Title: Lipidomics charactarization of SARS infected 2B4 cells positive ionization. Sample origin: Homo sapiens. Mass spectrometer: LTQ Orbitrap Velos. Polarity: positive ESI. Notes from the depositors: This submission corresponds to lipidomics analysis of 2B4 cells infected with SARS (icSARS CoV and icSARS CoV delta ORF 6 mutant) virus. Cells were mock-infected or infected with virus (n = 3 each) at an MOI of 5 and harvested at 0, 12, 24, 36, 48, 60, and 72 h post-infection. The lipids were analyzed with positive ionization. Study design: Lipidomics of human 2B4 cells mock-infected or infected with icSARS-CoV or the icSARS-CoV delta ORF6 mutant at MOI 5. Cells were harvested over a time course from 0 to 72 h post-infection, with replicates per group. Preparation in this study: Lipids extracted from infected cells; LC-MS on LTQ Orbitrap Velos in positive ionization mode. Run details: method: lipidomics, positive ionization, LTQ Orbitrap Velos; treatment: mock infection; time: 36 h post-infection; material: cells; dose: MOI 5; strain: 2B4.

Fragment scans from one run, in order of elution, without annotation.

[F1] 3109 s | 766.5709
184.0355 34
361.2586 23
378.2743 7
406.3077 100
625.5435 84
707.5443 14
748.6164 15

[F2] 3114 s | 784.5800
184.0478 100
601.5508 4
643.6169 16
724.5629 26
725.5648 35

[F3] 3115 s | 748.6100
184.0304 100
184.9976 24
186.0210 8
364.2469 51
385.2699 17
390.2602 4
605.6064 6
606.5941 8
607.5969 70
730.5514 10

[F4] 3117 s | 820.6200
184.0014 100
552.3301 5
679.5873 24
760.5667 6
761.5821 25

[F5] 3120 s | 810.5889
184.0177 87
184.9347 4
625.5478 12
627.5877 18
655.6094 6
669.6462 9
750.6287 11
751.5724 100

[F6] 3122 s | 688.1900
341.0251 5
342.0841 4
343.0487 14
344.0115 7
344.9737 8
355.0291 7
356.0725 8
357.0642 18
358.0732 9
359.0294 12
364.3457 4
429.0936 15
430.1152 24
431.0899 100
432.0859 59
433.0604 89
671.3139 5

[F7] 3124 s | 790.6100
184.0192 54
185.0122 14
186.0585 4
605.5917 100
649.6140 12

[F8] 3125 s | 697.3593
305.2827 15
323.2766 100
339.9956 26
573.5123 5
641.5015 58
679.7522 18
680.3757 81

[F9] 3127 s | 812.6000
184.0063 47
627.5579 100
752.5660 15
753.5597 11

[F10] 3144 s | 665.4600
552.3810 5
553.3810 12
608.4861 22
609.4305 100
610.0735 4

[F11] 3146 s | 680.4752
568.3889 9
623.4808 23
624.4684 100
662.5395 17
663.5079 10

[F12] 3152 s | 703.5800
184.0035 100
339.2762 13
340.2917 16
364.2612 62
365.2507 59
685.5888 33

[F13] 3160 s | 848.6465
184.0023 100
663.6663 6
707.6257 49
788.6312 9
789.5751 6

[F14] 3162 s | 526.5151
255.1798 10
270.2321 100
271.2532 15
283.2147 82
284.1954 16
298.2658 13

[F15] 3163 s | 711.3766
319.2785 19
337.2930 100
339.9383 18
655.4775 20
693.1349 8
694.3574 77

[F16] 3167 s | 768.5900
184.0119 21
627.5504 100
628.2516 5
709.5541 12

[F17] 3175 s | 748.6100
184.0303 100
184.9960 20
186.0172 7
364.2430 49
385.2672 20
606.6085 5
607.6062 43
730.5151 10

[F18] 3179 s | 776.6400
184.0082 100
184.9847 22
185.9974 8
385.2693 20
390.2568 7
392.2759 58
591.5882 5
733.5350 7
758.5852 11

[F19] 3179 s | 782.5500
184.0411 22
390.3271 6
392.3302 9
393.3293 13
394.3207 6
599.5848 7
641.6686 100
723.5719 39

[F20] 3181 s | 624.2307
149.0436 47
167.0541 17
209.0096 5
221.0824 100
225.0410 87
227.0203 8
239.0928 59
281.0490 24
295.1006 32
299.0593 38
313.1109 6
355.0666 7
359.0259 5
369.1190 8

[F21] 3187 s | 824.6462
184.0028 100
184.9920 5
683.6318 48
764.6053 9
765.6044 11

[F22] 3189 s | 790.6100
184.0278 44
185.0250 10
605.5918 100
649.5691 13

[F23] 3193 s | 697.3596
305.2813 13
323.2817 77
339.9882 18
585.4396 8
641.4921 100
679.6686 11
680.3436 67

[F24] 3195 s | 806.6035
183.9953 8
361.2415 17
392.2721 19
415.3032 10
446.3172 100
446.9225 5
665.5995 22
788.6137 17

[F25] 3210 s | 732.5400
184.0455 98
339.3123 14
340.2923 24
341.3121 15
364.3217 4
392.3097 62
393.3195 100
394.2969 63
591.6251 52
714.6039 32

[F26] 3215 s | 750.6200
184.0036 100
184.9993 30
185.9816 12
359.2166 6
361.2486 13
364.2323 66
365.1978 6
387.2823 31
390.2553 52
392.2631 23
609.5415 9
707.6215 4
732.5468 23

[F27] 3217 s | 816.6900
184.0294 100
185.0011 24
186.0275 14
631.6256 15
757.5889 10
797.7601 6
798.7399 19

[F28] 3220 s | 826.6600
184.0101 100
184.9898 11
627.5380 82
685.6453 6
767.5472 6

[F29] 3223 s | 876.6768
184.0315 100
564.5233 4
577.6390 16
603.5858 9
691.7603 5
693.7153 4
735.6505 24
745.6647 6
859.7923 5
876.6769 5

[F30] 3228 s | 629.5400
201.1071 6
203.1181 4
215.1350 7
267.2231 4
271.2330 5
287.2494 5
295.2279 16
313.2299 45
331.2832 6
341.3148 52
342.2953 22
343.2980 15
345.2823 12
369.2680 5
387.2879 69
389.3035 78
537.5416 6
573.4968 4
611.5707 100
612.6486 19

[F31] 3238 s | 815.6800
184.0208 100
185.0035 24
186.0323 8
630.6274 8
796.7868 5
797.7349 26

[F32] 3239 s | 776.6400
184.0173 100
185.0220 27
185.9987 10
385.2610 14
390.2718 7
392.2885 42
591.5790 6
652.6231 17
758.5775 8

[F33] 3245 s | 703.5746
184.0105 100
339.2784 8
340.2821 10
364.2394 40
365.2492 36
685.5906 25

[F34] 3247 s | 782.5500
184.0410 21
390.2900 6
393.3395 5
420.3464 11
421.3499 17
422.3478 10
446.3574 5
590.6562 5
599.5760 7
602.6411 100
604.6627 11
620.6532 44
641.6351 30
723.5283 48
764.6602 8

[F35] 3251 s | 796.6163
183.9971 53
655.5846 44
736.6035 5
737.5764 100

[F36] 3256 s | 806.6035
184.0391 13
387.3084 35
392.3072 4
420.3344 100
446.3695 19
665.6436 11
788.6359 16

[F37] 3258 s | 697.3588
305.3082 17
311.3403 5
323.2843 100
340.0076 23
473.3380 6
529.2754 6
573.5681 9
599.6317 6
623.6377 5
641.5024 48
679.7357 55
680.4723 71

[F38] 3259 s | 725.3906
333.3241 9
334.3313 26
339.9707 21
340.9545 7
351.3468 38
352.3311 100
363.2662 9
364.2264 32
365.2155 14
366.2380 6
390.2523 4
585.5193 5
666.5364 9
667.5119 7
707.6462 4
708.6662 21
709.3984 72

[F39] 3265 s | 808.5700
184.0579 28
420.3581 5
421.3539 8
422.3509 4
446.3693 4
616.6611 6
625.5853 5
628.6608 100
629.3161 4
630.6661 11
646.6745 45
667.6627 60
749.5847 23
790.6992 5

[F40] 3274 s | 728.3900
333.3760 6
336.3783 6
337.2816 17
339.3065 21
340.1064 5
341.9978 16
351.3490 24
352.3654 85
353.4133 20
354.3863 20
364.2409 11
365.3369 5
390.2799 100
392.2961 68
668.5427 12
669.5115 29
685.6597 5
710.5948 40
711.4036 81

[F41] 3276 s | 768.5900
184.0070 26
627.5576 100
709.5406 15

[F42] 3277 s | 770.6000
184.0256 100
184.9126 6
390.2697 7
432.3402 8
627.5922 4
628.6240 6
629.5911 90
710.6039 6
711.5778 99
727.5540 7

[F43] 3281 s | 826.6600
183.9905 98
184.9524 8
627.5388 100
685.6357 81
767.5651 10
808.6021 6

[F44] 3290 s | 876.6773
184.0171 100
577.5585 20
603.6459 7
691.7648 6
735.6803 91
736.4811 4
859.7688 4

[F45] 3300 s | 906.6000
283.1170 12
287.1038 8
540.4677 5
605.5673 16
607.2548 14
624.8437 5
626.8681 6
628.1927 5
634.8257 5
642.5497 9
645.5439 6
646.6199 25
723.7393 6
760.3400 9
761.6446 7
765.6262 5
768.5343 5
770.6332 100
775.7708 29
784.8573 9
807.3801 12
824.7753 6
838.7248 18
846.6212 9
847.6982 12
853.6776 4
888.7729 7
889.7590 20

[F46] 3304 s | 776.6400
183.9988 90
185.0024 25
186.0128 8
385.2563 34
387.2668 6
390.2558 18
392.2707 100
577.5342 7
591.5598 22
633.6018 6
634.6174 11
635.6098 87
652.6317 12
733.5612 7
758.5750 18

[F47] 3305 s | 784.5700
184.0276 100
185.0177 4
392.3055 11
393.2972 11
394.3002 6
420.3254 5
421.3469 8
422.3300 5
600.5645 5
604.6324 4
643.6410 22
724.5378 29
725.5463 32
766.6920 18

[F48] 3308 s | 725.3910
333.3443 25
339.9924 18
351.3344 100
364.2484 16
365.2682 10
666.4579 6
707.7734 12
708.3873 56

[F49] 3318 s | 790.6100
184.0285 100
185.0305 16
186.0278 4
605.5929 65
649.5771 14

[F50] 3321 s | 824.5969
184.0719 100
397.3644 17
683.5915 11

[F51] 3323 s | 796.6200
183.9941 98
184.9160 4
604.5990 5
616.6198 100
618.6379 10
634.6305 45
655.5950 70
736.5814 6
737.5681 78
753.5779 7
